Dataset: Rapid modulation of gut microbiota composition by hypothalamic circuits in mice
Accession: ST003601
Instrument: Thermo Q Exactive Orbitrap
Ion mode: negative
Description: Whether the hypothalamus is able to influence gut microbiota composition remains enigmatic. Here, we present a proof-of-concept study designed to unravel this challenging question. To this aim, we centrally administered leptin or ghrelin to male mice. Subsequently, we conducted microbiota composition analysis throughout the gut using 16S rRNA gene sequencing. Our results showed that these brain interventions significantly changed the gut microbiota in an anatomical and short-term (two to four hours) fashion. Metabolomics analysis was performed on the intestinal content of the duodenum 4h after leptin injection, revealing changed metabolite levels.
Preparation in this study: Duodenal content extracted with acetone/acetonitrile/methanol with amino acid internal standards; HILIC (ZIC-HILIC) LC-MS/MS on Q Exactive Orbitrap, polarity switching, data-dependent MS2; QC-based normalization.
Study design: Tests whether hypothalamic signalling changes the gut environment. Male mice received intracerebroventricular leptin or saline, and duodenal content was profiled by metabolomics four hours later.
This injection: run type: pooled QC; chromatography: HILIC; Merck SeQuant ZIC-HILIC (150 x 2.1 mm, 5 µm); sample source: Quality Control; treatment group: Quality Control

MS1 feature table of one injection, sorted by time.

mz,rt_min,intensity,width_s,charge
201.8027,26.49,3.0e4,19,-
187.9351,26.55,6.6e4,196,-
144.0466,26.55,4.1e4,61,-
125.9301,26.55,4.0e4,16,-
183.8989,26.55,3.9e4,54,-
147.9713,26.55,3.9e4,26,-
299.9186,26.55,3.6e4,26,-
164.9581,26.55,3.5e4,35,-
136.9110,26.60,7.7e4,99,-
376.8769,26.65,4.3e4,115,-
180.0675,26.65,3.7e4,29,-
90.9817,26.71,3.6e5,16,-
172.9423,26.71,2.7e4,32,-
141.8691,26.76,4.3e5,228,-
214.9541,26.76,4.3e4,288,-
172.0625,26.76,3.0e4,26,-
91.0277,26.81,3.8e5,22,-
213.8840,26.81,1.8e5,151,-
186.8649,26.81,1.2e5,141,-
267.8476,26.81,9.5e4,48,-
146.9731,26.81,8.9e4,45,-
347.8611,26.81,8.7e4,148,-
61.9900,26.81,5.4e4,67,-
197.0676,26.81,5.1e4,29,-
84.0097,26.81,4.2e4,35,-
62.9853,26.87,5.0e4,109,-
148.9812,26.92,4.8e4,144,-
190.8557,26.92,3.0e4,29,-
91.0141,26.98,1.1e5,26,-
172.9587,26.98,9.6e4,183,-
173.0576,26.98,4.4e4,109,-
193.8548,26.98,4.1e4,116,-
269.0881,26.98,4.0e4,55,-
124.0164,26.98,3.4e4,16,-
163.9094,26.98,3.1e4,42,-
235.9539,27.03,3.7e5,164,-
208.9351,27.03,2.0e5,199,-
374.8800,27.03,1.3e5,45,-
90.9941,27.03,1.2e5,48,-
172.8688,27.03,1.1e5,253,-
